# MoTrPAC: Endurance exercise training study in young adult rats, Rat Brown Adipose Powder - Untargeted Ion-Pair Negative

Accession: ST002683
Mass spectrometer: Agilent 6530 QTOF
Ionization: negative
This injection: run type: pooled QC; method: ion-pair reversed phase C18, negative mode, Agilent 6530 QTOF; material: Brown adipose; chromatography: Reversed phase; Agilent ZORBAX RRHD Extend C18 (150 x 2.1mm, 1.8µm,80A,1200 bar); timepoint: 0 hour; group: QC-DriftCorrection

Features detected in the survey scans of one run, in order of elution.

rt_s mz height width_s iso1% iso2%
805 578.021 1.9e3 12 - -
806 693.036 5.4e3 38 - -
806 458.239 4.2e3 5 - -
806 589.025 3.2e3 13 - -
806 543.016 2.6e3 25 - -
806 887.054 2.2e3 28 59 -
806 612.038 2.0e3 16 - -
806 493.013 1.8e3 13 - -
807 769.216 8.2e3 5 31 -
807 657.037 4.5e3 36 - -
807 617.022 4.3e3 24 - -
807 705.039 4.3e3 26 - -
807 593.029 4.1e3 50 - -
807 689.034 4.1e3 56 - -
807 641.028 3.9e3 25 - -
807 653.037 3.9e3 38 - -
807 735.041 3.9e3 49 - -
807 547.018 3.8e3 28 - -
807 835.050 3.3e3 46 - -
807 621.027 3.2e3 28 - -
807 553.023 2.8e3 22 - -
807 744.053 2.7e3 6 - -
807 596.032 2.6e3 24 - -
807 722.043 2.6e3 20 - -
807 602.031 2.4e3 21 - -
807 636.026 2.4e3 16 - -
807 899.057 2.2e3 23 - -
807 877.053 2.1e3 27 - -
807 568.014 2.0e3 7 - -
807 529.063 1.9e3 5 - -
808 854.193 6.4e3 6 40 -
808 643.032 5.2e3 46 - -
808 1024.149 5.0e3 5 - -
808 719.035 4.8e3 40 - -
808 805.048 4.6e3 43 - -
808 675.035 4.5e3 46 54 98
808 647.036 4.4e3 32 - -
808 777.039 4.2e3 20 45 -
808 939.169 4.2e3 6 51 -
808 892.211 4.2e3 7 43 -
